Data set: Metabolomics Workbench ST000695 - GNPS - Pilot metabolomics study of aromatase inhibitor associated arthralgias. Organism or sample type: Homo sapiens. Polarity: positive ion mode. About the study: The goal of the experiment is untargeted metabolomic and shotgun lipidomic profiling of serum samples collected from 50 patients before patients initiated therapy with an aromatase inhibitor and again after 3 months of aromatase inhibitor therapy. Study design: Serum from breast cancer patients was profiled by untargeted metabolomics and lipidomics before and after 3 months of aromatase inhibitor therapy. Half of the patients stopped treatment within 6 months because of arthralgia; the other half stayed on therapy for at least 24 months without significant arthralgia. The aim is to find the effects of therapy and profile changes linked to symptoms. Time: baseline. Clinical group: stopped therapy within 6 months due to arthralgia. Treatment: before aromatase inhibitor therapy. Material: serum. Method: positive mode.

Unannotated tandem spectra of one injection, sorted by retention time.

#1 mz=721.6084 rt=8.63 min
721.6055 <999>; 719.2413 <15>; 630.6375 <31>; 622.6170 <36>; 604.6027 <117>; 586.6006 <14>; 580.5327 <118>; 264.2677 <15>; 236.2363 <12>; 59.0627 <161>

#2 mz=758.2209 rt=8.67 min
758.2164 <999>; 503.1018 <117>; 429.0876 <77>; 415.0355 <54>; 355.0716 <57>; 341.0174 <71>; 299.0569 <29>; 281.0507 <101>; 221.0823 <21>; 184.0729 <84>

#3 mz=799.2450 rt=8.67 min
799.2398 <999>; 782.5578 <72>; 759.5847 <41>; 605.0753 <76>; 605.0533 <56>; 587.0479 <47>; 411.0464 <399>; 217.0180 <197>; 184.0732 <94>; 59.0623 <97>

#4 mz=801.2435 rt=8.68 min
801.2435 <999>; 749.1180 <50>; 569.4363 <29>; 413.0449 <37>; 412.0424 <41>; 219.1749 <86>; 195.0345 <94>; 184.0728 <715>; 125.0018 <27>; 59.0611 <104>

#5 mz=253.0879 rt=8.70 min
253.0898 <110>; 195.0367 <999>; 152.9894 <22>; 134.9791 <54>; 116.9686 <621>; 114.9521 <20>; 88.9386 <18>; 59.0632 <430>

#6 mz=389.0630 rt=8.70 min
389.0652 <67>; 371.0555 <185>; 329.0055 <15>; 195.0364 <999>; 152.9898 <20>; 134.9781 <34>; 116.9683 <244>

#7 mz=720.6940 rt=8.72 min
720.6940 <999>; 703.4664 <14>; 662.6553 <8>; 644.6475 <9>; 644.6268 <26>; 579.5800 <18>; 579.5297 <194>; 369.3456 <13>; 184.0743 <40>; 59.0628 <85>

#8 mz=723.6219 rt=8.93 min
723.6247 <999>; 706.5435 <7>; 706.5040 <139>; 663.4609 <12>; 632.6387 <11>; 624.6479 <8>; 580.3483 <8>; 540.4727 <16>; 59.0860 <9>; 59.0626 <164>

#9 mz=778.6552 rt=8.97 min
778.6558 <999>; 761.6523 <55>; 761.6233 <151>; 743.6169 <467>; 672.6406 <59>; 575.5011 <779>; 549.4838 <173>; 547.4689 <333>; 519.4359 <71>; 473.3270 <84>

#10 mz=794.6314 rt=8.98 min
794.6232 <999>; 777.6030 <42>; 571.4678 <183>; 527.4148 <34>; 499.3695 <19>; 493.3875 <18>; 473.3607 <172>; 285.2397 <21>; 184.0717 <21>; 161.1330 <36>

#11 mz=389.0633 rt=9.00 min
389.0639 <73>; 371.0549 <195>; 195.0364 <999>; 152.9893 <19>; 134.9787 <36>; 116.9682 <264>

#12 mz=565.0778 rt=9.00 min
371.0528 <999>; 353.0416 <49>; 329.0080 <123>; 310.9936 <59>; 268.9480 <16>; 195.0364 <227>; 134.9755 <11>; 116.9669 <16>

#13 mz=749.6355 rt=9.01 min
749.6362 <999>; 650.6445 <279>; 650.6161 <23>; 632.6340 <851>; 614.6198 <72>; 543.4340 <24>; 433.3454 <34>; 282.2811 <32>; 264.2694 <180>; 59.0628 <99>

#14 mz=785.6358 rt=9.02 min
785.6373 <999>; 783.1449 <12>; 783.0778 <12>; 726.5335 <17>; 574.4821 <15>; 544.4472 <13>; 464.3819 <17>; 185.0774 <26>; 184.0737 <220>; 59.0634 <31>

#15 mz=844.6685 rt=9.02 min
844.6675 <999>; 786.6022 <121>; 672.6276 <8>; 632.6441 <13>; 621.4810 <7>; 499.3750 <22>; 195.0358 <460>; 185.0765 <7>; 184.0737 <66>; 116.9673 <22>

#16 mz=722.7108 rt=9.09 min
722.7112 <999>; 705.5093 <59>; 704.6834 <25>; 687.6039 <19>; 646.6398 <18>; 519.4547 <18>; 451.3908 <21>; 423.3463 <30>; 369.3485 <26>; 59.0629 <101>

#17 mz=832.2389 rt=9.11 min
832.2369 <999>; 815.2280 <35>; 600.5018 <26>; 503.1072 <71>; 429.0879 <85>; 415.0364 <56>; 355.0683 <252>; 281.0495 <61>; 221.0847 <54>; 184.0723 <59>

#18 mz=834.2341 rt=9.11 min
834.2404 <999>; 431.0812 <29>; 430.0967 <31>; 357.0667 <78>; 356.0774 <47>; 355.0703 <145>; 283.0465 <28>; 267.0055 <24>; 195.0351 <29>; 184.0753 <62>

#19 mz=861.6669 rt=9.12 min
861.6747 <999>; 844.7106 <140>; 590.4899 <81>; 588.4698 <138>; 587.4632 <84>; 576.5047 <142>; 574.4905 <108>; 564.4683 <85>; 562.4562 <72>; 195.0348 <77>

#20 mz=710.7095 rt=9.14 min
710.7081 <999>; 686.6370 <27>; 665.6685 <53>; 652.6505 <33>; 647.6526 <101>; 521.4462 <19>; 493.4248 <44>; 439.3765 <33>; 265.2744 <21>; 59.0623 <104>

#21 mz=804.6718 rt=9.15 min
804.6747 <999>; 787.6400 <22>; 745.4957 <34>; 621.4808 <43>; 601.5112 <28>; 575.5018 <93>; 573.4876 <165>; 547.4762 <24>; 545.4539 <50>; 184.0729 <102>

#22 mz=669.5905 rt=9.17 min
669.5945 <999>; 652.6638 <20>; 652.5142 <59>; 651.6745 <79>; 634.6099 <58>; 633.6038 <29>; 624.6725 <48>; 624.6488 <114>; 195.0376 <77>; 59.0637 <126>

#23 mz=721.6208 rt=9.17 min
721.6190 <999>; 686.6260 <29>; 686.5945 <20>; 622.6420 <142>; 604.6378 <28>; 580.5271 <66>; 576.4906 <21>; 533.3781 <21>; 268.2927 <31>; 59.0628 <91>

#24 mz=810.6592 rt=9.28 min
810.6486 <999>; 793.6327 <46>; 599.4993 <39>; 587.4966 <117>; 565.4860 <46>; 537.4498 <92>; 523.4679 <55>; 513.3906 <39>; 489.3905 <47>; 184.0730 <233>

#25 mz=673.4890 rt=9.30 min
656.6182 <85>; 641.6299 <91>; 641.6111 <16>; 640.6218 <16>; 638.6151 <999>; 371.3818 <12>; 370.3549 <60>; 358.3384 <155>

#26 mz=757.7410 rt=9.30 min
757.7401 <999>; 740.5165 <15>; 697.5858 <214>; 397.2962 <29>; 355.2532 <49>; 338.2477 <86>; 337.2390 <69>; 185.0770 <17>; 184.0719 <33>; 100.1128 <319>

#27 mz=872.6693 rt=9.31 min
872.6821 <999>; 855.7553 <15>; 855.6921 <22>; 649.5212 <163>; 575.4943 <14>; 573.3896 <35>; 527.4103 <198>; 195.0343 <26>; 184.0732 <27>; 161.1319 <31>

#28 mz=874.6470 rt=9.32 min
874.6564 <999>; 680.6177 <688>; 651.5260 <34>; 650.5224 <13>; 601.5197 <14>; 575.5004 <15>; 529.4133 <26>; 528.4131 <22>; 527.4129 <13>; 217.0179 <270>

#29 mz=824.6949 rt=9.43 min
807.6466 <32>; 806.7385 <36>; 601.5193 <999>; 527.4105 <319>; 525.3951 <314>; 263.2378 <13>; 161.1331 <58>

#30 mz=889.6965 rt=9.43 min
872.7411 <979>; 616.5032 <999>; 615.4974 <421>; 602.5231 <463>; 592.5007 <715>; 591.4972 <436>; 590.4866 <813>; 589.4821 <459>; 576.5063 <583>; 575.5051 <332>

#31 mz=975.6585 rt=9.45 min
975.6589 <999>; 893.7169 <28>; 781.5516 <91>; 722.4810 <10>; 195.0584 <27>; 195.0356 <577>; 134.9766 <11>; 116.9684 <45>; 59.0615 <9>

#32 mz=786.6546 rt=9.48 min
769.6306 <41>; 603.5327 <132>; 575.4990 <50>; 563.5024 <999>; 527.4094 <82>; 513.3918 <205>; 501.3926 <148>; 487.3789 <88>; 184.0732 <809>; 161.1327 <44>

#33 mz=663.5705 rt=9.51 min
663.5612 <999>; 551.3381 <56>; 495.2704 <26>; 369.3517 <557>; 295.2258 <129>; 294.2146 <29>; 293.2054 <41>; 277.2168 <71>; 161.1322 <28>; 147.1174 <24>

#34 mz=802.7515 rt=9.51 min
802.7565 <999>; 785.6457 <103>; 784.7500 <557>; 601.4931 <90>; 599.5032 <127>; 559.4592 <94>; 522.5259 <576>; 505.4166 <156>; 504.5050 <146>; 184.0737 <494>

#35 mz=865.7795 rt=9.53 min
848.7468 <133>; 592.4983 <999>; 591.4960 <495>; 578.5186 <273>; 577.5121 <137>; 566.4830 <339>; 565.4819 <186>; 552.5065 <171>; 550.4880 <82>; 544.4438 <85>

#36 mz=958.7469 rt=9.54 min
958.7549 <999>; 941.7304 <95>; 941.7048 <37>; 764.5824 <36>; 671.5077 <58>; 649.5175 <193>; 647.4999 <228>; 637.4793 <26>; 623.5008 <70>; 613.4661 <23>

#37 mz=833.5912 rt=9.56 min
833.5967 <999>; 816.6779 <141>; 774.5583 <52>; 604.5336 <136>; 602.5224 <260>; 550.4907 <166>; 549.4924 <54>; 522.4660 <61>; 520.4473 <49>; 195.0359 <364>

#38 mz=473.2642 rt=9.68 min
473.2634 <999>; 352.9407 <33>; 279.1107 <15>; 279.0907 <153>; 237.0822 <582>; 197.9782 <12>; 195.0349 <803>; 116.9682 <90>; 59.0630 <207>

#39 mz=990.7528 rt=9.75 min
990.7455 <999>; 973.8378 <34>; 973.6271 <46>; 955.5883 <34>; 847.6639 <47>; 796.6440 <262>; 796.5831 <35>; 671.4940 <70>; 669.4894 <79>; 645.4865 <79>

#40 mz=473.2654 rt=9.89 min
279.1041 <81>; 279.0876 <170>; 237.0831 <762>; 201.0442 <20>; 195.0359 <999>; 116.9693 <116>; 59.0627 <191>

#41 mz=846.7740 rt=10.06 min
829.7176 <848>; 575.4950 <926>; 574.4899 <658>; 573.4814 <999>; 572.4731 <533>; 551.4943 <789>; 550.4907 <743>; 549.4813 <984>; 548.4748 <498>; 547.4639 <418>

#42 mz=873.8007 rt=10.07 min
856.7335 <968>; 602.5109 <330>; 601.5087 <365>; 600.4979 <653>; 599.4935 <511>; 578.5130 <470>; 577.5072 <675>; 576.4995 <999>; 575.4934 <859>; 574.4863 <586>

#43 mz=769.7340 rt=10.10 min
580.5346 <53>; 552.5046 <373>; 551.5026 <138>; 524.4741 <774>; 523.4706 <334>; 496.4430 <999>; 495.4399 <543>; 468.4132 <56>; 467.4060 <35>; 239.2383 <16>

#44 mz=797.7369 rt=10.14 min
797.7311 <999>; 552.4997 <125>; 551.4931 <126>; 550.4887 <65>; 526.4761 <70>; 525.4773 <113>; 524.4657 <243>; 523.4622 <248>; 522.4589 <125>; 497.4462 <57>

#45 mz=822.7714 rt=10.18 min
577.5081 <607>; 576.5054 <410>; 551.4923 <620>; 550.4896 <552>; 549.4786 <999>; 548.4739 <735>; 525.4772 <358>; 524.4737 <387>; 523.4637 <391>; 522.4580 <283>

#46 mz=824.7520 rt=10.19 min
824.7500 <999>; 579.5146 <74>; 578.5076 <73>; 552.4976 <100>; 551.4893 <156>; 550.4829 <149>; 549.4783 <135>; 526.4807 <64>; 525.4739 <58>; 524.4674 <68>

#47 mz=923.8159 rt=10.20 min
906.7610 <765>; 650.5209 <355>; 626.5217 <559>; 625.5164 <256>; 624.5053 <342>; 623.4998 <163>; 602.5220 <999>; 601.5176 <543>; 576.5050 <368>; 575.5026 <226>

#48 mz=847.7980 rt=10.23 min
830.7311 <329>; 602.5223 <332>; 576.5043 <919>; 575.5016 <620>; 574.4894 <999>; 573.4868 <685>; 550.4890 <920>; 549.4865 <682>; 548.4749 <454>; 547.4715 <267>

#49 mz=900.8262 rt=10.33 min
883.7642 <874>; 627.5245 <240>; 605.5403 <279>; 604.5374 <257>; 603.5255 <937>; 602.5214 <778>; 601.5115 <999>; 600.5055 <701>; 599.4998 <240>; 577.5102 <164>

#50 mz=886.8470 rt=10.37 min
869.7588 <322>; 868.8475 <109>; 613.5175 <131>; 601.5188 <597>; 599.5028 <367>; 591.5321 <105>; 589.5185 <999>; 587.5040 <670>; 577.5190 <216>; 575.5057 <62>

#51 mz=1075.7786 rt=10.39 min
1075.7838 <983>; 1058.9099 <13>; 998.8016 <21>; 927.7515 <12>; 881.7378 <103>; 880.7424 <16>; 853.7069 <20>; 848.7640 <22>; 195.0361 <999>; 116.9672 <49>

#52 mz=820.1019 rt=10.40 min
802.8063 <178>; 802.7783 <198>; 548.4637 <98>; 546.5507 <98>; 522.4946 <96>; 520.5641 <96>; 520.5254 <191>; 520.4788 <159>; 518.5358 <239>; 369.3515 <999>

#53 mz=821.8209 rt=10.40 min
578.5241 <285>; 577.5212 <429>; 576.5095 <660>; 552.5015 <290>; 550.4932 <853>; 549.4839 <999>; 548.4777 <509>; 547.4736 <585>; 524.4755 <541>; 522.4600 <455>

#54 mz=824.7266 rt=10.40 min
579.5253 <330>; 578.5206 <249>; 553.5096 <289>; 552.5055 <253>; 551.4948 <999>; 550.4907 <851>; 549.4863 <234>; 525.4774 <265>; 524.4753 <292>; 523.4689 <110>

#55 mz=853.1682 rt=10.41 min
581.5327 <259>; 580.5300 <364>; 579.5186 <888>; 578.5145 <999>; 577.5078 <664>; 576.5029 <188>; 554.5083 <216>; 553.5044 <446>; 552.4971 <586>; 551.4965 <378>

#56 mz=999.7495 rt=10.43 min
982.6971 <43>; 957.7496 <57>; 939.7495 <84>; 879.7393 <73>; 654.5513 <37>; 601.5090 <35>; 577.5212 <31>; 195.0355 <999>; 143.1160 <50>; 116.9687 <52>

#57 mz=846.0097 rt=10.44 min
828.8328 <375>; 787.5943 <999>; 601.5181 <365>; 574.5710 <134>; 572.5768 <134>; 548.5986 <436>; 546.5629 <575>; 546.5437 <174>; 369.3589 <143>; 252.2660 <260>

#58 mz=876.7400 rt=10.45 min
859.7626 <297>; 605.5390 <131>; 603.5233 <977>; 602.5200 <911>; 601.5168 <307>; 579.5228 <788>; 578.5193 <820>; 577.5089 <999>; 576.5046 <908>; 575.5015 <364>

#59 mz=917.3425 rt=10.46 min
917.3401 <910>; 914.3994 <18>; 614.8935 <85>; 613.8897 <731>; 612.8823 <999>; 611.8777 <143>; 610.8965 <20>

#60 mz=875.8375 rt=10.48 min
858.7581 <426>; 840.7476 <75>; 604.5336 <288>; 603.5334 <131>; 602.5184 <999>; 601.5148 <732>; 578.5172 <878>; 577.5140 <677>; 576.5021 <928>; 575.4992 <726>

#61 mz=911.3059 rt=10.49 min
911.3044 <999>; 611.8773 <76>; 610.8696 <112>; 609.8608 <179>; 608.8573 <235>; 607.8528 <198>; 606.8461 <180>; 603.5297 <107>; 601.5152 <107>; 599.4970 <66>

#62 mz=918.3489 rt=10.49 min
918.3465 <798>; 915.3978 <16>; 615.8962 <13>; 614.8962 <215>; 613.8883 <999>; 612.8836 <222>; 611.9180 <14>; 611.8762 <12>

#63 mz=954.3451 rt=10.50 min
954.3446 <999>; 936.8712 <97>; 936.7962 <40>; 923.3011 <58>; 760.5892 <226>; 760.5546 <54>; 654.5421 <55>; 631.5593 <43>; 604.5474 <36>; 59.0628 <57>

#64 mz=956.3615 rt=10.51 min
956.3604 <999>; 952.6909 <7>; 939.7668 <9>; 938.9147 <9>; 938.8870 <14>; 762.6073 <12>; 601.5213 <6>; 601.5116 <9>; 100.1127 <10>; 59.0622 <61>

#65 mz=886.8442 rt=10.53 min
869.7560 <317>; 868.8441 <999>; 630.6198 <233>; 613.5156 <285>; 601.5175 <511>; 599.4966 <231>; 589.5173 <733>; 587.5033 <550>; 577.5142 <254>; 565.5177 <498>

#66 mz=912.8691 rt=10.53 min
895.7731 <117>; 894.8606 <999>; 630.6177 <74>; 625.5204 <86>; 614.6194 <132>; 613.5197 <95>; 611.5009 <52>; 610.8699 <54>; 591.5337 <448>; 264.2687 <121>

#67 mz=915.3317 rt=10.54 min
915.3330 <999>; 896.8712 <13>; 634.6526 <6>; 632.6307 <6>; 614.8935 <11>; 613.8889 <84>; 612.8846 <222>; 611.8789 <375>; 610.8727 <350>; 609.8668 <30>

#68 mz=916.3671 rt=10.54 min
614.8911 <35>; 613.8898 <324>; 612.8849 <889>; 611.8785 <999>; 610.8710 <79>; 59.0625 <11>

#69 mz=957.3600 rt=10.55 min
957.3666 <999>; 939.8193 <28>; 921.9008 <9>; 921.8250 <9>; 921.7714 <6>; 763.5859 <33>; 673.5069 <11>; 612.8748 <7>; 100.1129 <45>; 59.0639 <51>

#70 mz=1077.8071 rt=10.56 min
1077.7985 <999>; 1074.3645 <13>; 883.7662 <13>; 195.0358 <924>; 184.0753 <15>; 134.9787 <11>; 116.9678 <45>

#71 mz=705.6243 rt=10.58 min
705.6245 <999>; 687.4754 <99>; 369.3495 <770>; 287.2705 <73>; 243.2061 <129>; 203.1790 <39>; 185.0799 <44>; 184.0739 <181>; 147.1161 <42>; 59.0627 <360>

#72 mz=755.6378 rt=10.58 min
738.5382 <222>; 738.4750 <111>; 696.5714 <754>; 696.4727 <108>; 482.4406 <717>; 59.0627 <999>

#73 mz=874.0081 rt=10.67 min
856.8384 <307>; 856.7359 <272>; 600.6108 <367>; 600.5045 <496>; 599.4933 <216>; 576.5094 <724>; 575.4969 <189>; 574.5935 <999>; 574.4869 <367>; 252.2670 <153>

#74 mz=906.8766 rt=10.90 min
633.5790 <352>; 632.5667 <65>; 609.5707 <65>; 608.5682 <58>; 607.5583 <999>; 606.5533 <749>; 605.5436 <746>; 604.5378 <492>; 603.5335 <144>; 577.5187 <378>

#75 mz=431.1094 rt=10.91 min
431.1138 <70>; 237.0835 <999>; 195.0363 <659>; 134.9784 <32>; 116.9685 <148>

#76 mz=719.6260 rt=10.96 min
719.6332 <999>; 398.3822 <44>; 397.3874 <24>; 370.3554 <102>; 369.3523 <555>; 313.2906 <18>; 259.2381 <44>; 161.1333 <34>; 149.1318 <19>; 147.1154 <24>

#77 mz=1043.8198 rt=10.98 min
1043.8091 <999>; 1026.0281 <26>; 1025.9807 <58>; 1025.9169 <26>; 948.6320 <50>; 657.5795 <21>; 631.5521 <102>; 195.0362 <887>; 134.9784 <12>; 116.9677 <38>

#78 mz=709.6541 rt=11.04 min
709.6583 <999>; 691.4395 <20>; 674.4294 <28>; 664.4411 <15>; 649.6099 <17>; 638.4016 <25>; 608.4128 <12>; 410.3876 <27>; 195.0306 <12>; 59.0631 <334>

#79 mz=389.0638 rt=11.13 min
389.0668 <55>; 371.0538 <200>; 329.0076 <13>; 195.0359 <999>; 152.9884 <18>; 134.9790 <37>; 116.9684 <235>

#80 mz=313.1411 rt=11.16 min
296.2053 <70>; 296.1859 <70>; 295.2209 <227>; 205.0846 <469>; 194.1279 <113>; 175.1226 <54>; 149.0766 <50>; 149.0231 <883>; 91.0565 <999>; 59.0663 <62>

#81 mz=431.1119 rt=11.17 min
431.1087 <94>; 237.0826 <999>; 195.0356 <640>; 134.9795 <31>; 116.9676 <135>

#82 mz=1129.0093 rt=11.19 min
1128.9958 <999>; 1111.9531 <34>; 855.7426 <188>; 831.7405 <61>; 829.7244 <133>; 603.5339 <37>; 577.5184 <119>; 575.4991 <93>; 551.5031 <27>; 520.3380 <69>

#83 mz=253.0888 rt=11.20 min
253.0899 <103>; 195.0365 <999>; 152.9908 <25>; 134.9800 <40>; 116.9679 <578>; 114.9533 <24>; 88.9373 <16>; 59.0634 <360>

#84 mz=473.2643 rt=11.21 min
473.2614 <999>; 456.2588 <14>; 388.2073 <14>; 279.0940 <233>; 237.0827 <914>; 195.0358 <944>; 152.9867 <37>; 134.9767 <47>; 116.9665 <165>; 59.0628 <255>

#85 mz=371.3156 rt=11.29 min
354.3678 <150>; 329.0065 <192>; 311.0000 <347>; 268.9495 <110>; 216.1815 <117>; 195.0379 <999>; 162.1352 <173>; 129.0576 <110>; 116.9684 <488>; 59.0622 <201>

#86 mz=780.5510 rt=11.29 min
780.5444 <999>; 745.7910 <14>; 745.6257 <63>; 721.4762 <157>; 597.4825 <100>; 575.5104 <16>; 509.4348 <18>; 507.4363 <18>; 184.0745 <42>; 146.9771 <19>

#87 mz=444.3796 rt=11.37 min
444.3772 <862>; 427.3897 <497>; 427.3097 <999>; 409.3430 <126>; 384.2133 <186>; 347.3108 <155>; 315.1766 <116>; 250.1813 <474>; 185.1139 <125>; 59.0623 <640>

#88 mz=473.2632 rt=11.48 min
473.2648 <999>; 413.0275 <20>; 412.9658 <39>; 388.2112 <45>; 279.0905 <152>; 237.0822 <810>; 195.0360 <762>; 134.9784 <29>; 116.9678 <119>; 59.0631 <187>

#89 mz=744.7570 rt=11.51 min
744.7546 <999>; 727.7239 <827>; 557.6104 <37>; 543.6009 <61>; 447.4925 <338>; 279.2295 <139>; 223.2456 <35>; 184.0724 <154>; 153.1608 <41>; 125.1312 <48>

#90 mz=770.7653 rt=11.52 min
770.7739 <999>; 753.7487 <782>; 515.4796 <51>; 492.5464 <71>; 475.5203 <268>; 473.5084 <115>; 433.4212 <47>; 296.2569 <40>; 277.2186 <71>; 184.0779 <52>

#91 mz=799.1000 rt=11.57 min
799.0996 <178>; 781.7853 <16>; 781.0773 <10>; 605.0726 <316>; 587.0602 <54>; 525.4781 <11>; 411.0456 <999>; 393.0345 <20>; 217.0175 <505>

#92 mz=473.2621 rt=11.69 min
473.2636 <999>; 413.3127 <29>; 412.9910 <25>; 388.2018 <23>; 279.0939 <145>; 237.0828 <754>; 195.0350 <708>; 134.9802 <41>; 116.9667 <127>; 59.0625 <206>

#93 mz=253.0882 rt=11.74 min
253.0895 <117>; 195.0361 <999>; 152.9890 <23>; 134.9786 <51>; 116.9683 <630>; 114.9519 <20>; 88.9376 <20>; 59.0632 <415>

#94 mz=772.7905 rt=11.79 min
772.7883 <999>; 755.7618 <840>; 643.6356 <34>; 571.6152 <37>; 492.5521 <74>; 475.5224 <435>; 298.2735 <34>; 279.2328 <50>; 184.0730 <39>; 97.1017 <32>

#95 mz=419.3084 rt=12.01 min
402.3478 <131>; 384.3273 <174>; 314.9852 <622>; 293.1783 <148>; 275.1643 <251>; 195.0365 <343>; 149.0245 <999>; 127.1488 <189>; 85.1027 <162>; 71.0870 <170>

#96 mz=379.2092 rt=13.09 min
362.2534 <977>; 344.2431 <298>; 326.2323 <999>; 318.9776 <53>; 308.2219 <252>; 280.2275 <88>; 251.2006 <283>; 233.1887 <100>; 217.0173 <540>; 76.0409 <50>

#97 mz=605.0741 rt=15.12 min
605.0767 <109>; 411.0467 <953>; 235.0317 <12>; 217.1062 <16>; 217.0179 <999>

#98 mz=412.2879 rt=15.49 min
395.2630 <159>; 352.0425 <109>; 311.0183 <51>; 310.9755 <46>; 293.0034 <116>; 250.9919 <48>; 232.9833 <91>; 218.0218 <999>; 217.0181 <929>; 100.1120 <46>

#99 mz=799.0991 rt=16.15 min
799.1022 <171>; 781.0750 <19>; 605.0746 <329>; 587.0622 <63>; 411.0464 <999>; 393.0390 <30>; 217.0180 <527>

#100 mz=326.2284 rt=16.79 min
326.2322 <999>; 309.2274 <688>; 308.2241 <142>; 265.9850 <111>; 265.9615 <56>; 251.2014 <209>; 240.1562 <79>; 181.0133 <103>; 117.0923 <83>; 59.0514 <65>

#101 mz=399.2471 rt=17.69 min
399.2496 <999>; 381.3163 <465>; 338.9631 <751>; 299.1601 <182>; 256.9666 <153>; 217.0166 <401>; 199.0718 <91>; 175.1101 <63>; 173.0959 <112>; 59.0630 <146>
